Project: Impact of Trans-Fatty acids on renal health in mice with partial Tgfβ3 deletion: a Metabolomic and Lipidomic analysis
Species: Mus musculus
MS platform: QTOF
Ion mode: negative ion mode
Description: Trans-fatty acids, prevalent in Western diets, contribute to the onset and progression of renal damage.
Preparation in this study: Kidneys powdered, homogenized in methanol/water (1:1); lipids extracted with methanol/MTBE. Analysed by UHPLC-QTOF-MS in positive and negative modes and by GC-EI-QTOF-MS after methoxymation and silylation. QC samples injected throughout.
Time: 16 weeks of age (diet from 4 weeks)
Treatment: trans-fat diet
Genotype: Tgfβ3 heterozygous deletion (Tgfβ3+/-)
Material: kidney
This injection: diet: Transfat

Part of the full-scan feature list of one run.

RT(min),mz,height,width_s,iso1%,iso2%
28.93,154.992,9.6e2,9,-,-
28.95,740.960,9.5e2,23,-,-
28.96,540.820,1.2e3,73,-,-
28.98,117.936,9.9e2,23,-,-
29.00,878.087,1.3e3,299,-,-
29.00,660.819,1.1e3,118,-,-
29.00,542.824,1.0e3,33,-,-
29.01,178.977,1.5e3,14,-,-
29.01,294.885,1.0e3,18,-,-
29.01,257.923,9.7e2,10,-,-
29.03,188.933,1.7e3,54,-,-
29.03,510.980,1.0e3,7,-,-
29.05,254.987,1.1e3,82,-,-
29.06,215.867,1.2e3,259,-,-
29.08,392.883,1.2e3,15,-,-
29.08,439.887,9.6e2,25,-,-
29.08,201.892,9.5e2,8,-,-
29.10,129.880,3.4e3,689,-,-
29.10,754.076,9.7e2,151,-,-
29.10,416.849,9.5e2,16,-,-
29.11,148.953,1.3e3,51,-,-
29.11,303.913,1.2e3,55,-,-
29.11,306.860,9.5e2,46,-,-
29.11,931.943,9.4e2,10,-,-
29.13,150.961,1.4e3,385,-,-
29.13,262.911,1.2e3,26,-,-
29.13,268.983,1.1e3,83,-,-
29.13,181.926,1.1e3,116,-,-
29.13,291.887,1.0e3,6,-,-
29.13,681.057,9.7e2,26,-,-
29.15,191.001,1.1e3,221,-,-
29.15,340.204,1.1e3,40,-,-
29.18,219.950,1.4e3,10,-,-
29.18,458.863,1.1e3,111,-,-
29.18,147.893,1.0e3,9,-,-
29.20,336.868,2.1e3,9,-,-
29.20,129.976,1.8e3,318,-,-
29.20,246.935,9.7e2,44,-,-
29.21,61.989,1.3e3,194,-,-
29.21,804.069,1.2e3,290,-,-
29.21,776.960,9.6e2,98,-,-
29.25,217.952,1.2e3,30,-,-
29.26,92.903,1.5e3,576,-,-
29.26,560.978,1.0e3,20,-,-
29.28,680.057,1.4e3,309,-,-
29.28,542.824,9.4e2,24,-,-
29.31,188.947,1.6e3,27,-,-
29.31,233.930,1.2e3,17,-,-
29.33,588.959,1.5e3,444,-,-
29.33,392.879,9.6e2,12,-,-
29.35,100.953,3.5e3,30,-,-
29.35,303.883,1.0e3,36,-,-
29.36,291.887,1.1e3,11,-,-
29.36,233.945,1.1e3,38,-,-
29.36,392.888,1.0e3,11,-,-
29.38,131.951,3.6e3,715,-,-
29.38,688.951,2.3e3,389,-,-
29.38,236.949,1.2e3,28,-,-
29.38,232.892,9.9e2,8,-,-
29.38,276.896,9.6e2,9,-,-
29.40,305.915,1.0e3,53,-,-
29.40,140.995,1.0e3,9,-,-
29.40,351.907,9.5e2,70,-,-
29.41,200.940,1.0e3,50,-,-
29.41,221.025,1.0e3,44,-,-
29.43,172.867,1.9e3,292,-,-
29.43,188.933,1.9e3,17,-,-
29.43,310.861,1.2e3,94,-,-
29.43,274.863,1.0e3,25,-,-
29.45,336.868,1.8e3,10,-,-
29.45,185.925,9.9e2,29,-,-
29.46,174.878,3.0e3,698,-,-
29.46,119.932,1.2e3,18,-,-
29.48,681.057,1.0e3,14,-,-
29.48,500.975,1.0e3,52,-,-
29.48,136.894,1.0e3,13,-,-
29.48,376.942,9.7e2,11,-,-
29.51,324.887,2.2e3,246,-,-
29.51,257.921,1.3e3,145,-,-
29.51,225.897,1.2e3,54,-,-
29.51,248.889,1.1e3,6,-,-
29.51,329.959,1.0e3,59,-,-
29.53,180.903,3.2e3,12,-,-
29.53,95.953,1.2e3,28,-,-
29.53,339.874,1.2e3,13,-,-
29.53,620.780,9.8e2,18,-,-
29.55,321.898,1.0e3,10,-,-
29.55,303.883,9.5e2,24,-,-
29.56,363.927,9.7e2,42,-,-
29.58,482.814,1.4e3,651,-,-
29.58,96.939,1.2e3,92,-,-
29.58,204.955,1.1e3,11,-,-
29.58,131.968,9.7e2,15,-,-
29.61,294.886,9.9e2,43,-,-
29.63,638.955,1.7e3,425,-,-
29.63,660.819,9.9e2,39,-,-
29.65,178.977,1.2e3,17,-,-
29.65,128.997,1.0e3,62,-,-
29.65,776.961,9.5e2,17,-,-
29.66,328.956,3.0e3,292,-,-
29.66,788.943,2.6e3,444,-,-
29.66,523.780,1.1e3,7,-,-
29.68,336.867,1.8e3,8,-,-
29.68,792.953,1.1e3,251,-,-
29.68,582.878,1.0e3,221,-,-
29.68,796.961,1.0e3,59,-,-
29.70,99.946,2.5e3,283,-,-
29.70,336.860,1.7e3,10,-,-
29.71,545.969,1.0e3,164,-,-
29.73,588.895,9.7e2,6,-,-
29.75,188.933,1.7e3,8,-,-
29.75,988.931,1.4e3,347,-,-
29.75,489.828,1.1e3,61,-,-
29.76,730.050,1.1e3,245,-,-
29.76,236.928,1.1e3,23,-,-
29.76,1049.934,1.0e3,227,-,-
29.76,255.939,1.0e3,13,-,-
29.76,342.848,9.8e2,15,-,-
29.78,211.918,1.8e3,524,-,-
29.80,521.991,1.5e3,280,-,-
29.80,622.959,1.0e3,118,-,-
29.81,726.964,9.5e2,76,-,-
29.83,233.939,1.1e3,11,-,-
29.83,972.935,9.6e2,124,-,-
29.83,141.888,9.5e2,7,-,-
29.86,157.931,1.2e3,40,-,-
29.86,207.922,1.1e3,20,-,-
29.86,439.887,1.0e3,30,-,-
29.86,954.104,9.8e2,23,-,-
29.88,178.953,1.5e3,97,-,-
29.90,398.883,1.1e3,14,-,-
29.91,406.861,2.8e3,677,-,-
29.91,276.894,9.6e2,14,-,-
29.93,191.931,1.6e3,51,-,-
29.93,533.020,1.2e3,302,-,-
29.93,174.908,1.1e3,26,-,-
29.93,134.988,1.1e3,28,-,-
29.93,143.941,1.1e3,6,-,-
29.93,607.039,1.0e3,51,-,-
29.95,200.940,1.3e3,62,-,-
29.95,119.932,1.1e3,21,-,-
29.95,166.866,1.0e3,18,-,-
29.95,340.985,9.9e2,57,-,-
29.96,366.906,2.2e3,376,-,-
29.96,185.925,9.8e2,36,-,-
29.98,532.019,2.8e3,300,-,-
29.98,738.947,2.4e3,451,-,-
29.98,447.973,2.2e3,278,-,-
29.98,478.976,1.1e3,10,-,-
29.98,266.151,9.5e2,11,-,-
30.00,524.976,1.1e3,42,-,-
30.00,225.915,1.1e3,67,-,-
30.00,303.914,9.6e2,29,-,-
30.01,303.883,1.4e3,27,-,-
30.01,530.866,1.2e3,67,-,-
30.01,148.949,1.0e3,7,-,-
30.03,806.974,9.5e2,50,-,-
30.05,236.950,1.1e3,30,-,-
30.06,740.960,1.2e3,84,-,-
30.06,276.897,1.1e3,43,-,-
30.08,952.106,1.1e3,105,-,-
30.10,336.868,1.7e3,36,-,-
30.11,148.953,1.2e3,14,-,-
30.11,620.777,1.0e3,20,-,-
30.13,336.877,1.4e3,8,-,-
30.13,95.953,1.1e3,59,-,-
30.13,480.880,1.1e3,301,-,-
30.13,489.827,1.0e3,17,-,-
30.15,339.876,1.2e3,38,-,-
30.15,476.830,9.8e2,18,-,-
30.16,213.916,1.4e3,392,-,-
30.16,804.970,1.0e3,145,-,-
30.18,140.995,1.1e3,114,-,-
30.18,351.907,9.5e2,21,-,-
30.20,160.976,2.0e3,9,-,-
30.20,294.953,1.8e3,625,-,-
30.20,342.850,1.2e3,48,-,-
30.21,790.957,1.2e3,262,-,-
30.21,233.931,9.6e2,10,-,-
30.23,339.988,1.6e3,293,-,-
30.23,236.929,1.3e3,16,-,-
30.23,278.910,1.1e3,81,-,-
30.25,390.876,1.2e3,63,-,-
30.25,306.860,1.0e3,42,-,-
30.26,363.927,1.0e3,8,-,-
30.26,131.968,9.4e2,8,-,-
30.28,180.900,3.2e3,14,-,-
30.28,195.948,1.2e3,10,-,-
30.28,681.058,9.8e2,12,-,-
30.30,838.940,2.5e3,420,-,-
30.30,301.931,1.3e3,106,-,-
30.30,250.982,1.2e3,92,-,-
30.30,676.793,9.5e2,106,-,-
30.31,180.913,2.0e3,9,-,-
30.31,350.860,1.4e3,387,-,-
30.31,116.986,1.3e3,12,-,-
30.31,540.821,1.1e3,51,-,-
30.31,954.104,9.7e2,23,-,-
30.33,200.987,9.9e2,9,-,-
30.33,392.880,9.8e2,24,-,-
